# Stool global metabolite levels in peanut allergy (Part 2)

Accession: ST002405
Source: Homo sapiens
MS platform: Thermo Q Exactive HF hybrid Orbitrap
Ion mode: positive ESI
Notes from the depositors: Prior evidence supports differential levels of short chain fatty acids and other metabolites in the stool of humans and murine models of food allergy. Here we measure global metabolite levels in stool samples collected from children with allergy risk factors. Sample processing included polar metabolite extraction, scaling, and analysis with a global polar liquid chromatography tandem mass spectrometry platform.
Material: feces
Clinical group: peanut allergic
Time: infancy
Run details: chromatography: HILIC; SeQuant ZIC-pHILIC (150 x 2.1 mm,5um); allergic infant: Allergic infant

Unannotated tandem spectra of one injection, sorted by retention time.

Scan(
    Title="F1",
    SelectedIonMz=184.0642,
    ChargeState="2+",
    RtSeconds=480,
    data=[(184.064,1.00),(166.051,0.09),(137.047,0.03),(104.108,0.71),(86.097,0.03),(60.082,0.13)]
)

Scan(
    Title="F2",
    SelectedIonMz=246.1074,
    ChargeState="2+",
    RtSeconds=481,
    data=[(246.109,0.65),(114.067,1.00),(73.029,0.07)]
)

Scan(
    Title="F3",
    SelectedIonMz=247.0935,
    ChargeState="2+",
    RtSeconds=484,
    data=[(247.092,1.00),(157.061,0.19),(152.070,0.02),(133.061,0.02),(124.087,0.04),(115.070,0.02),(115.039,0.05),(114.066,0.04),(111.056,0.07),(97.029,0.06),(96.045,0.05),(90.056,0.18),(88.040,0.02),(87.056,0.01),(85.029,0.06),(71.013,0.02),(70.030,0.02),(69.034,0.02)]
)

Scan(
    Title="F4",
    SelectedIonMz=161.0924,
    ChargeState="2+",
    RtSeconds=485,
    data=[(161.092,0.75),(115.087,0.24),(101.080,0.05),(100.076,0.62),(90.056,1.00)]
)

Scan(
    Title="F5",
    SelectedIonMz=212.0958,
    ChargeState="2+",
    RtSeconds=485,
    data=[(212.095,1.00),(168.069,0.01),(163.060,0.03),(145.050,0.02),(127.039,0.01),(123.011,0.03),(97.029,0.01),(96.045,0.02),(91.040,0.03),(90.092,0.03),(88.076,0.01),(85.029,0.02),(72.082,0.03),(70.066,0.01),(61.029,0.01),(59.050,0.01),(58.066,0.04)]
)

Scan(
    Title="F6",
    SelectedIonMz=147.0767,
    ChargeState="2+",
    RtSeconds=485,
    data=[(152.984,0.09),(130.050,0.25),(129.066,1.00),(123.964,0.23),(112.040,0.08),(107.880,0.06),(104.071,0.19),(89.801,0.05),(86.061,0.47),(84.045,0.29),(83.050,0.07),(82.229,0.06),(82.000,0.06),(81.034,0.25),(78.502,0.06),(78.477,0.06),(69.034,0.17),(58.066,0.08)]
)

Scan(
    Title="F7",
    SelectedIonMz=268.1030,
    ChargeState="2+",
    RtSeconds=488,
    data=[(268.104,0.19),(136.062,1.00)]
)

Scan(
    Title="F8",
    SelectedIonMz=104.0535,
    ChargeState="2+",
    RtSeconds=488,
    data=[(61.012,1.00),(56.050,0.42)]
)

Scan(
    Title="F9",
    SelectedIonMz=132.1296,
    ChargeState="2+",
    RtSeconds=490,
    data=[(86.097,1.00),(69.071,0.11)]
)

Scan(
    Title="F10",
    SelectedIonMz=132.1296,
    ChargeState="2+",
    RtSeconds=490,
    data=[(86.097,1.00),(69.071,0.12)]
)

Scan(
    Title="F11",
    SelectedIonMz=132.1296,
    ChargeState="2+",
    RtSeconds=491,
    data=[(86.097,1.00),(69.071,0.11)]
)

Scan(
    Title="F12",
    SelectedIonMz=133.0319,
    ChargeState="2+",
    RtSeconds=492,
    data=[(133.032,0.71),(105.037,0.05),(105.001,0.06),(87.100,0.76),(87.027,1.00),(86.097,0.16),(85.029,0.11),(85.011,0.07),(70.074,0.08),(61.012,0.62),(58.996,0.08),(53.040,0.04)]
)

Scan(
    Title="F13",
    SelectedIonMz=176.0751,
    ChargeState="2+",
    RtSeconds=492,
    data=[(176.075,1.00),(158.082,0.03),(131.357,0.02),(129.105,0.01),(116.043,0.25),(115.039,0.06),(98.032,0.15),(97.029,0.06),(86.186,0.01),(86.032,0.11),(85.029,0.07),(71.033,0.02),(70.038,0.02),(70.030,0.03),(62.044,0.06),(62.038,0.04),(61.041,0.32)]
)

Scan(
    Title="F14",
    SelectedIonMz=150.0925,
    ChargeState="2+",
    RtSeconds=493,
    data=[(133.032,0.69),(104.053,1.00),(102.056,0.23),(87.027,0.08),(74.061,0.05),(74.024,0.07),(61.012,0.63),(56.050,0.84)]
)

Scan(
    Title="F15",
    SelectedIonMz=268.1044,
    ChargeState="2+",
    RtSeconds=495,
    data=[(268.104,0.19),(136.062,1.00)]
)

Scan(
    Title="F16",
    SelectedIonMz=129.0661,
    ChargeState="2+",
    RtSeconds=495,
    data=[(129.066,0.48),(112.040,0.26),(101.071,0.07),(86.061,1.00),(84.081,0.16),(84.045,0.99),(73.040,0.18),(69.034,0.73),(58.066,0.54),(56.014,0.29)]
)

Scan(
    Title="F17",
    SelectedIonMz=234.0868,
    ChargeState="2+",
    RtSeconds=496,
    data=[(190.098,0.70),(96.045,0.45),(95.061,1.00),(88.076,0.05),(68.050,0.16)]
)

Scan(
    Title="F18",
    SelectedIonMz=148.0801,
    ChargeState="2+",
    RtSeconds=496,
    data=[(131.054,0.07),(130.087,0.18),(130.070,0.88),(120.012,0.58),(113.043,0.06),(106.050,0.26),(105.074,0.16),(102.001,0.09),(88.040,0.17),(87.064,0.27),(84.081,0.22),(84.045,0.06),(81.379,0.08),(77.941,0.06),(77.866,0.07),(74.007,1.00),(73.066,0.07),(60.045,0.08)]
)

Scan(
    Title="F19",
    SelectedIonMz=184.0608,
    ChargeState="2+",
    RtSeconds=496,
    data=[(184.061,1.00),(140.034,0.93),(112.040,0.61),(104.108,0.04)]
)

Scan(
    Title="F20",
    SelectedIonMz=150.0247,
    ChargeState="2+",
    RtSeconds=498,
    data=[(133.032,0.68),(104.053,1.00),(102.056,0.20),(87.027,0.07),(74.061,0.06),(74.025,0.04),(61.012,0.45),(56.050,0.68)]
)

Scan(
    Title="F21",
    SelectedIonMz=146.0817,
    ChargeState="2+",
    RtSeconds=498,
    data=[(146.080,0.31),(129.055,0.06),(128.071,0.95),(118.066,1.00),(110.061,0.19),(91.055,0.39),(86.060,0.06),(85.986,0.06),(85.980,0.06),(84.082,0.14),(82.204,0.07),(82.199,0.06),(82.185,0.05),(82.066,0.16),(78.717,0.05),(78.649,0.06),(75.358,0.06),(74.025,0.09)]
)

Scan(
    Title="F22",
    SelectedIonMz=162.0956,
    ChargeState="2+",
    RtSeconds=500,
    data=[(145.050,0.15),(144.065,0.11),(130.050,0.44),(116.071,0.78),(102.055,0.05),(101.080,0.17),(98.061,0.07),(90.056,0.06),(84.045,1.00),(56.050,0.21)]
)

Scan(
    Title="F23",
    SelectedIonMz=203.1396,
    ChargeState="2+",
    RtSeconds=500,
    data=[(203.139,0.46),(157.134,0.21),(140.107,1.00),(130.087,0.05),(116.071,0.04),(114.092,0.06),(84.081,0.87)]
)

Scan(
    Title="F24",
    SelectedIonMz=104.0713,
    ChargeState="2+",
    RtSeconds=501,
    data=[(61.012,1.00),(56.050,0.38)]
)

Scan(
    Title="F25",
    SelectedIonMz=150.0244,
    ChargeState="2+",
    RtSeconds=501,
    data=[(133.032,0.67),(104.053,1.00),(102.055,0.22),(87.027,0.07),(74.061,0.05),(74.024,0.06),(61.012,0.45),(56.050,0.73)]
)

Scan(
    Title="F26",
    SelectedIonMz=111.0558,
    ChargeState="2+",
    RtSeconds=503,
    data=[(111.056,1.00),(83.061,0.46),(82.053,0.45),(81.045,0.03)]
)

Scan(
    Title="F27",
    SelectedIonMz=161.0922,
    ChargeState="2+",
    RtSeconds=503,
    data=[(161.092,0.19),(115.087,0.09),(100.076,1.00),(90.056,0.32),(56.050,0.05)]
)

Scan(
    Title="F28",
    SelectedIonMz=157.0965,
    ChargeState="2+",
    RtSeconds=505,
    data=[(111.056,1.00),(83.061,0.23),(82.053,0.21)]
)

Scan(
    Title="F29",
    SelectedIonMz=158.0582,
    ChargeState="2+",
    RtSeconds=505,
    data=[(112.059,1.00),(111.056,0.23),(84.064,0.20),(83.061,0.10),(83.057,0.18),(82.053,0.11)]
)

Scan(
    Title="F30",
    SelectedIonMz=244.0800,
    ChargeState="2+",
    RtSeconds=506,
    data=[(244.079,1.00),(226.070,0.11),(217.919,0.01),(180.066,0.02),(130.050,0.06),(112.051,0.03),(107.869,0.01),(98.508,0.01),(98.424,0.01),(97.029,0.03),(93.788,0.01),(89.479,0.01),(85.460,0.01),(84.045,0.02),(78.298,0.01),(78.195,0.01),(77.935,0.01),(70.066,0.01)]
)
